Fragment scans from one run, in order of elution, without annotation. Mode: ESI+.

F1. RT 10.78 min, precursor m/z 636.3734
109.101 / 4
137.096 / 8
153.054 / 4
181.049 / 9
191.106 / 6
207.102 / 7
209.117 / 43
209.153 / 4
219.101 / 4
235.096 / 17
237.112 / 100
253.106 / 11
255.122 / 5
263.163 / 4
265.178 / 4
281.174 / 5
293.174 / 47
309.169 / 4
311.184 / 12
447.344 / 3
563.283 / 6
619.346 / 8

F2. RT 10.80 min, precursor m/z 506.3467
137.096 / 17
139.039 / 20
149.096 / 17
153.091 / 30
165.091 / 27
167.106 / 45
179.106 / 20
195.101 / 29
211.096 / 23
213.112 / 92
247.169 / 18
279.158 / 16
289.179 / 15
293.137 / 19
331.190 / 53
345.242 / 18
349.201 / 34
387.253 / 100
405.263 / 44
415.247 / 15
471.310 / 66
489.321 / 31

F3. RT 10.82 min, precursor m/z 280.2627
81.070 / 100
83.085 / 50
91.054 / 20
93.070 / 27
95.085 / 97
97.101 / 35
100.075 / 16
105.070 / 19
107.085 / 27
109.101 / 75
114.091 / 16
119.085 / 25
121.101 / 33
123.117 / 31
133.101 / 44
135.117 / 21
147.117 / 27
161.133 / 24
175.148 / 19
245.226 / 58
263.236 / 62
280.262 / 57

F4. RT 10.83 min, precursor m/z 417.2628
81.070 / 8
91.054 / 7
93.070 / 9
95.085 / 10
105.070 / 10
107.086 / 11
109.101 / 12
115.039 / 11
119.085 / 8
121.101 / 13
131.085 / 12
133.101 / 8
147.080 / 8
147.116 / 11
149.096 / 39
161.096 / 13
163.111 / 9
175.111 / 100
177.091 / 10
189.127 / 33
285.220 / 45
417.262 / 73

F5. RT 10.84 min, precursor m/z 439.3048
81.070 / 34
89.060 / 46
93.070 / 32
95.049 / 50
95.085 / 33
105.070 / 24
107.085 / 28
109.065 / 21
109.101 / 100
119.085 / 22
121.101 / 26
123.116 / 21
133.086 / 29
133.101 / 24
135.117 / 18
137.059 / 20
145.101 / 25
147.117 / 20
159.116 / 30
169.086 / 36
173.096 / 18
193.159 / 20

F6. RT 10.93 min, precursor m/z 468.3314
81.070 / 10
83.049 / 21
89.060 / 7
93.070 / 6
95.085 / 11
97.065 / 10
105.070 / 6
107.085 / 8
109.101 / 8
119.085 / 9
121.101 / 8
125.059 / 14
133.101 / 7
135.117 / 10
143.070 / 100
147.117 / 7
159.116 / 6
173.132 / 5
175.148 / 13
273.220 / 9
291.231 / 11
433.294 / 72

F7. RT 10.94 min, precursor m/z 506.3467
81.070 / 19
95.085 / 19
107.085 / 20
109.101 / 27
119.085 / 16
133.101 / 14
145.101 / 15
149.095 / 18
153.090 / 19
161.096 / 15
223.096 / 69
331.190 / 14
345.242 / 17
349.201 / 23
359.185 / 18
387.251 / 17
405.262 / 18
415.248 / 24
433.257 / 75
447.346 / 16
471.307 / 51
489.320 / 100

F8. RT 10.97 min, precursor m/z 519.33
107.085 / 9
109.101 / 4
119.085 / 3
121.101 / 7
123.117 / 3
135.080 / 4
137.096 / 7
153.055 / 8
153.091 / 78
165.090 / 7
181.049 / 7
181.122 / 39
191.106 / 9
209.117 / 71
209.153 / 46
237.112 / 100
248.173 / 4
255.121 / 13
265.180 / 8
293.174 / 30
311.186 / 18
501.322 / 11

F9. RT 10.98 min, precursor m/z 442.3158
81.070 / 6
85.101 / 8
87.044 / 8
93.070 / 3
95.085 / 8
105.070 / 6
107.086 / 6
109.101 / 7
117.054 / 100
121.064 / 11
121.101 / 6
123.080 / 3
133.101 / 3
135.080 / 7
135.117 / 3
145.101 / 3
147.117 / 3
149.096 / 4
165.090 / 11
221.117 / 3
291.231 / 9
299.148 / 15

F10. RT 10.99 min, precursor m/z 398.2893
85.101 / 15
105.070 / 3
117.054 / 100
121.065 / 7
121.101 / 2
133.065 / 7
135.080 / 4
149.096 / 11
165.091 / 4
177.091 / 12
255.122 / 33

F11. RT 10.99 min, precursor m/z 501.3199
81.070 / 7
85.065 / 4
93.070 / 7
95.085 / 6
107.085 / 7
109.064 / 4
109.101 / 6
119.085 / 4
121.101 / 16
133.101 / 3
149.096 / 4
153.091 / 4
173.132 / 4
181.050 / 13
191.106 / 9
191.142 / 7
209.117 / 30
211.148 / 3
219.101 / 7
237.112 / 100
293.174 / 20
501.322 / 19

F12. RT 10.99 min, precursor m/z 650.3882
95.085 / 3
111.044 / 3
125.059 / 2
133.100 / 2
153.055 / 6
163.039 / 2
165.091 / 3
181.049 / 10
191.106 / 9
207.102 / 2
209.117 / 71
219.102 / 7
237.112 / 100
239.127 / 3
265.179 / 3
293.174 / 23
577.298 / 9
633.362 / 11

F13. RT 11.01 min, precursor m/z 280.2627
81.070 / 93
83.085 / 57
93.070 / 28
95.085 / 100
97.101 / 45
100.076 / 22
107.085 / 23
109.101 / 70
114.091 / 19
119.085 / 27
121.101 / 27
123.117 / 41
133.101 / 42
135.117 / 17
147.117 / 32
149.132 / 25
161.132 / 31
165.163 / 20
175.148 / 18
245.226 / 76
263.236 / 80
280.262 / 69

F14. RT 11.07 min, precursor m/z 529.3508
191.107 / 13
199.075 / 14
227.071 / 9
255.138 / 11
283.133 / 14
311.200 / 8
315.159 / 8
339.195 / 21
349.180 / 8
367.191 / 20
371.221 / 23
395.258 / 15
397.274 / 7
399.217 / 7
409.274 / 7
423.253 / 20
427.283 / 13
441.262 / 23
473.289 / 74
497.327 / 16
511.339 / 10
529.352 / 100

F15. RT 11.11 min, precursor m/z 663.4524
327.077 / 32
383.140 / 43
439.202 / 65
495.265 / 100
551.327 / 42
607.390 / 24

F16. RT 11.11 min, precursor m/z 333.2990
85.101 / 22
89.060 / 100
107.070 / 6
133.086 / 18
151.096 / 33

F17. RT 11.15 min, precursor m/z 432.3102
93.069 / 7
95.048 / 9
95.085 / 8
98.095 / 12
107.085 / 9
109.101 / 18
119.085 / 7
121.101 / 12
133.101 / 10
135.117 / 8
145.101 / 6
147.080 / 12
149.096 / 8
149.132 / 9
151.111 / 10
159.117 / 6
163.111 / 7
179.143 / 10
192.138 / 10
396.289 / 22
414.300 / 100
432.310 / 73

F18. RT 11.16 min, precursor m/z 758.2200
91.057 / 25
101.060 / 3
149.045 / 16
167.055 / 37
221.084 / 9
225.043 / 24
227.023 / 2
239.095 / 26
281.051 / 14
283.029 / 3
285.009 / 10
299.061 / 100
341.016 / 3
342.998 / 2
344.974 / 17
355.071 / 13
359.028 / 40
415.036 / 16
429.086 / 11
503.106 / 8
569.446 / 3
722.590 / 2

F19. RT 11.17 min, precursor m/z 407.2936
81.070 / 8
83.085 / 18
93.070 / 8
95.086 / 8
107.085 / 23
109.101 / 17
121.101 / 13
123.117 / 8
133.101 / 13
171.080 / 20
173.096 / 100
175.111 / 8
199.111 / 56
213.127 / 8
225.127 / 16
237.127 / 16
263.142 / 8
265.158 / 42
291.173 / 8
319.204 / 8
389.284 / 46
407.294 / 82

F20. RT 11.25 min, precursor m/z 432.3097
81.070 / 7
93.070 / 15
95.049 / 16
98.096 / 16
101.059 / 20
109.101 / 40
121.101 / 20
129.054 / 36
133.101 / 16
135.116 / 15
147.116 / 7
151.111 / 17
154.123 / 8
163.111 / 7
179.143 / 16
192.138 / 18
237.222 / 8
269.248 / 7
320.256 / 9
396.288 / 28
414.299 / 100
432.310 / 73

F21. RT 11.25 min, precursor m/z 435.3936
95.085 / 4
109.101 / 10
111.117 / 2
119.085 / 2
137.096 / 3
154.122 / 100
171.149 / 69
418.367 / 3
435.391 / 3

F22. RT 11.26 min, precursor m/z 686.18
91.057 / 22
167.056 / 3
223.063 / 42
225.043 / 34
227.022 / 6
255.231 / 2
268.979 / 2
281.051 / 13
283.029 / 4
285.009 / 32
297.081 / 10
299.061 / 94
303.018 / 2
355.069 / 100
359.029 / 11
371.100 / 11
373.080 / 3
429.088 / 12
447.346 / 2

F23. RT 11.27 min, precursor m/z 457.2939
81.070 / 9
93.070 / 7
95.049 / 7
95.085 / 22
107.085 / 9
109.101 / 35
111.116 / 5
121.101 / 8
123.117 / 6
133.101 / 6
135.116 / 6
149.132 / 6
165.091 / 6
171.117 / 7
284.140 / 20
299.163 / 75
355.226 / 18
383.221 / 100
401.231 / 6
421.311 / 7
439.283 / 62
447.353 / 6

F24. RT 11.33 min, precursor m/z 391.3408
85.101 / 15
89.060 / 100
97.101 / 3
107.070 / 6
111.117 / 4
133.086 / 44
151.096 / 5
177.112 / 10
195.122 / 22
391.342 / 5

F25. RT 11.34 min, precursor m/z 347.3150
83.086 / 2
85.101 / 15
89.060 / 100
107.070 / 5
133.086 / 19
151.096 / 31

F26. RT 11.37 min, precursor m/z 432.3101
81.070 / 9
93.070 / 12
95.049 / 12
95.085 / 12
98.096 / 19
99.080 / 9
107.085 / 14
109.101 / 30
119.085 / 11
121.101 / 16
133.101 / 16
135.116 / 11
147.080 / 16
149.096 / 10
149.132 / 14
151.112 / 22
159.116 / 9
179.143 / 11
192.137 / 12
396.289 / 22
414.300 / 100
432.310 / 56

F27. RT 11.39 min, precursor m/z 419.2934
81.070 / 23
83.085 / 22
95.085 / 33
97.101 / 7
105.070 / 21
107.085 / 6
109.065 / 6
109.101 / 29
119.085 / 13
121.101 / 6
123.116 / 6
129.070 / 6
193.101 / 6
207.117 / 14
221.132 / 17
233.132 / 6
235.112 / 22
235.148 / 11
261.126 / 14
263.142 / 20
401.284 / 100
419.294 / 35

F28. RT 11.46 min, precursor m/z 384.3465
81.070 / 24
83.085 / 32
85.101 / 5
93.070 / 4
95.085 / 20
97.065 / 10
97.101 / 30
109.101 / 16
111.117 / 10
114.091 / 5
121.101 / 12
123.116 / 6
125.096 / 5
125.132 / 5
128.106 / 5
135.117 / 18
142.123 / 5
149.132 / 16
163.148 / 10
303.304 / 23
321.314 / 38
338.341 / 100

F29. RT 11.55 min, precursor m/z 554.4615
83.086 / 7
85.101 / 19
89.060 / 100
95.085 / 2
97.101 / 7
111.117 / 3
117.091 / 4
133.086 / 59
177.112 / 19
221.139 / 3
273.025 / 2
299.294 / 3
327.200 / 9
447.344 / 4
537.437 / 14

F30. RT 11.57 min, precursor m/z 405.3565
85.101 / 18
89.060 / 100
107.070 / 6
133.086 / 36
151.096 / 6
177.112 / 7
195.122 / 23
405.358 / 6

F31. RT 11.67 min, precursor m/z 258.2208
106.065 / 13
148.112 / 100
258.221 / 15

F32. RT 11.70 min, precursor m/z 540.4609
76.039 / 93
81.070 / 16
83.086 / 17
95.085 / 19
97.065 / 4
97.101 / 14
107.085 / 5
109.101 / 20
111.080 / 3
111.117 / 4
121.101 / 18
123.117 / 10
135.117 / 22
149.132 / 16
205.195 / 15
223.205 / 13
252.232 / 5
254.247 / 2
270.242 / 12
298.237 / 100
316.247 / 28
447.348 / 3

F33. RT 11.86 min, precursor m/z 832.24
91.057 / 46
114.073 / 2
149.045 / 15
167.055 / 31
221.084 / 16
225.042 / 25
227.023 / 3
239.094 / 44
268.977 / 4
281.049 / 11
283.030 / 5
285.009 / 41
299.061 / 84
303.019 / 3
344.976 / 12
355.070 / 100
359.028 / 29
373.079 / 9
415.036 / 10
418.994 / 7
429.087 / 8
447.345 / 3

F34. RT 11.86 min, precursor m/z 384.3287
81.070 / 88
83.086 / 56
93.070 / 16
95.085 / 100
97.101 / 54
100.075 / 16
107.086 / 18
109.101 / 66
111.117 / 17
121.101 / 29
123.117 / 34
133.101 / 22
135.117 / 34
137.132 / 20
147.117 / 21
149.132 / 19
161.132 / 17
301.288 / 43
319.299 / 96
336.325 / 45
367.304 / 18
384.329 / 35

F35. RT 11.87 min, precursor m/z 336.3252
81.070 / 96
83.086 / 67
93.070 / 25
95.085 / 100
97.101 / 47
100.076 / 7
107.085 / 23
109.101 / 56
114.092 / 15
119.085 / 23
121.101 / 44
123.117 / 40
133.101 / 29
135.117 / 26
137.132 / 8
142.122 / 8
147.116 / 22
151.148 / 7
161.132 / 11
301.288 / 40
319.299 / 70
336.325 / 25

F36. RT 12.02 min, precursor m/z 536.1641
91.057 / 10
149.045 / 14
167.055 / 30
221.084 / 2
223.063 / 4
225.043 / 6
239.094 / 8
281.050 / 12
283.029 / 7
299.061 / 100
344.976 / 16
359.028 / 8
415.036 / 12
503.106 / 4

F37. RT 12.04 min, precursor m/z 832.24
91.057 / 51
114.073 / 4
149.045 / 17
167.055 / 36
221.084 / 18
225.043 / 27
227.022 / 3
239.095 / 51
268.978 / 7
281.050 / 10
283.030 / 7
285.009 / 47
299.061 / 87
342.997 / 3
344.976 / 16
355.069 / 100
359.028 / 28
373.080 / 8
415.036 / 13
418.994 / 9
429.088 / 8
447.346 / 3

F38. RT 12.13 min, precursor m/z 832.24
91.057 / 59
114.073 / 5
149.045 / 19
167.055 / 39
221.084 / 19
225.043 / 28
227.022 / 5
239.095 / 56
268.978 / 6
281.050 / 10
283.030 / 7
285.009 / 54
299.061 / 95
342.997 / 4
344.976 / 17
355.069 / 100
359.028 / 28
373.080 / 8
415.036 / 12
418.994 / 9
429.088 / 8
447.347 / 3

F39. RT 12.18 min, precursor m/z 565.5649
281.294 / 31
282.278 / 100
299.305 / 21
309.326 / 30
310.309 / 100
327.337 / 23
565.565 / 12

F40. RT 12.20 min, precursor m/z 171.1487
83.086 / 13
89.071 / 73
171.149 / 100

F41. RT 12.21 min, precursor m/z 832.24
91.057 / 55
114.073 / 4
149.045 / 19
167.055 / 38
221.084 / 20
225.043 / 29
227.022 / 4
239.094 / 56
268.978 / 6
281.050 / 11
283.030 / 5
285.009 / 53
299.061 / 95
303.019 / 3
342.996 / 3
344.976 / 16
355.069 / 100
359.028 / 29
373.080 / 7
415.036 / 11
418.994 / 9
429.088 / 7

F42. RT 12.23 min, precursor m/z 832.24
91.057 / 47
114.073 / 4
149.045 / 18
167.055 / 34
221.084 / 19
225.043 / 24
227.022 / 4
239.094 / 52
268.978 / 6
281.050 / 11
283.029 / 6
285.009 / 45
299.061 / 85
342.996 / 3
344.976 / 14
355.069 / 100
359.028 / 26
373.080 / 8
415.036 / 11
418.994 / 8
429.088 / 8
447.346 / 3

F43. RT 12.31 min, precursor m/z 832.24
91.057 / 63
114.073 / 5
149.045 / 21
167.055 / 43
221.084 / 21
225.043 / 30
227.022 / 4
239.095 / 60
268.978 / 7
281.050 / 12
283.030 / 8
285.009 / 58
299.061 / 100
341.017 / 4
342.997 / 4
344.976 / 19
355.069 / 97
359.028 / 31
373.080 / 8
415.036 / 10
418.994 / 10
429.088 / 7

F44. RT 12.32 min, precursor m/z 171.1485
83.086 / 11
89.071 / 79
171.149 / 100

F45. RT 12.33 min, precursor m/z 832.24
91.057 / 52
114.073 / 4
149.045 / 19
167.055 / 35
221.084 / 19
225.043 / 27
227.022 / 3
239.095 / 57
268.978 / 5
281.050 / 10
283.030 / 7
285.009 / 49
299.061 / 90
342.997 / 3
344.976 / 17
355.069 / 100
359.028 / 28
373.080 / 7
415.036 / 11
418.994 / 9
429.088 / 8
447.346 / 3

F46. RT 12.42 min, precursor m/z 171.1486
83.086 / 10
89.071 / 71
171.149 / 100

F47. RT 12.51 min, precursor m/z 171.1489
83.086 / 10
89.071 / 73
171.149 / 100

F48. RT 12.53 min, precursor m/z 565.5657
281.295 / 32
282.279 / 100
299.305 / 21
309.326 / 30
310.310 / 96
327.337 / 21
565.565 / 11

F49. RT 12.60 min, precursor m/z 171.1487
83.086 / 11
89.071 / 69
171.149 / 100

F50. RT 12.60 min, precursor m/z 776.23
91.057 / 68
114.073 / 5
149.045 / 12
167.055 / 28
223.064 / 27
225.043 / 33
239.095 / 6
268.978 / 9
281.050 / 11
283.030 / 7
285.009 / 77
297.081 / 8
299.061 / 98
341.018 / 6
342.997 / 5
344.976 / 6
355.070 / 100
359.028 / 68
371.101 / 23
373.081 / 8
415.036 / 7
429.089 / 25

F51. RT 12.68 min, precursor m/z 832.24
91.057 / 62
114.073 / 5
149.045 / 24
167.055 / 42
221.084 / 22
225.043 / 31
227.022 / 4
239.095 / 57
266.999 / 3
268.978 / 7
281.050 / 11
283.029 / 8
285.009 / 62
299.061 / 100
341.018 / 3
344.976 / 19
355.070 / 96
359.028 / 29
373.080 / 8
415.036 / 11
418.993 / 11
429.087 / 6

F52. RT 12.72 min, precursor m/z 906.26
91.057 / 60
149.045 / 17
167.055 / 44
221.084 / 26
225.043 / 46
227.022 / 4
239.095 / 79
281.051 / 10
285.009 / 46
285.240 / 8
299.061 / 81
311.257 / 9
341.017 / 12
342.997 / 5
344.975 / 9
355.070 / 97
359.028 / 100
373.080 / 8
415.036 / 12
418.994 / 12
429.088 / 59
547.469 / 9

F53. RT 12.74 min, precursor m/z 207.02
115.964 / 100
116.972 / 3
124.087 / 3
133.974 / 19
148.087 / 6
156.991 / 7
165.114 / 29
165.991 / 8
166.098 / 3
184.001 / 11

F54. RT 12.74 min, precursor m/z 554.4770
76.039 / 87
81.070 / 5
83.086 / 10
93.085 / 4
95.086 / 7
97.101 / 10
109.101 / 5
111.117 / 5
121.101 / 18
123.116 / 6
129.058 / 4
135.117 / 18
149.132 / 7
219.210 / 19
237.221 / 41
312.253 / 100
330.264 / 21
525.157 / 5

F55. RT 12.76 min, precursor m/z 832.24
91.057 / 43
114.073 / 4
149.045 / 14
167.055 / 31
221.084 / 15
225.043 / 23
239.095 / 48
268.978 / 5
281.050 / 10
283.030 / 5
285.009 / 38
295.102 / 3
299.061 / 84
344.976 / 13
355.070 / 100
359.028 / 27
373.080 / 8
415.037 / 10
418.994 / 7
429.090 / 7
503.107 / 3

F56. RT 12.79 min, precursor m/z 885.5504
150.850 / 2
447.213 / 3
473.196 / 2
474.203 / 4
475.211 / 3
519.236 / 10
546.221 / 3
547.233 / 100
579.259 / 15
606.246 / 15
607.155 / 2
607.254 / 61
618.991 / 2
885.550 / 13

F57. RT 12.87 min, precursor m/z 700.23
91.057 / 43
114.073 / 3
134.858 / 2
149.045 / 4
167.055 / 13
223.064 / 19
225.043 / 24
268.978 / 5
281.050 / 12
285.009 / 64
297.080 / 8
299.061 / 58
324.983 / 3
355.070 / 100
355.114 / 3
359.029 / 49
371.102 / 19
373.081 / 4
429.088 / 15
432.125 / 2
447.523 / 3
464.253 / 3

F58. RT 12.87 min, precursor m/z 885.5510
474.205 / 7
475.211 / 5
519.240 / 10
547.233 / 100
579.260 / 10
606.245 / 17
607.254 / 66
857.552 / 2
885.559 / 12

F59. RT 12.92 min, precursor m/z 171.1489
83.085 / 12
89.071 / 67
171.149 / 100

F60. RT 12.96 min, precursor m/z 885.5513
473.195 / 3
474.201 / 5
519.237 / 9
534.217 / 2
546.217 / 3
547.233 / 100
579.261 / 13
606.247 / 16
607.254 / 56
857.552 / 2
885.551 / 9

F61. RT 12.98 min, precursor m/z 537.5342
281.294 / 27
282.279 / 100
299.305 / 16
537.532 / 5

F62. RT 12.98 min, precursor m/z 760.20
91.057 / 55
114.073 / 3
167.056 / 17
223.064 / 40
225.043 / 40
227.022 / 5
239.094 / 5
281.050 / 12
283.030 / 4
285.009 / 57
299.061 / 100
299.095 / 4
300.061 / 4
301.060 / 15
344.975 / 10
355.069 / 82
357.070 / 3
359.028 / 26
361.024 / 8
371.100 / 16
373.078 / 3
429.088 / 12

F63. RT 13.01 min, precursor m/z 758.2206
91.058 / 32
95.086 / 2
149.045 / 18
167.055 / 38
221.085 / 10
225.043 / 22
227.022 / 4
239.095 / 28
281.051 / 12
283.031 / 7
285.009 / 13
299.061 / 100
311.257 / 5
341.017 / 4
342.997 / 5
344.977 / 18
355.070 / 13
359.028 / 37
415.035 / 11
429.088 / 9
503.106 / 7
569.456 / 8
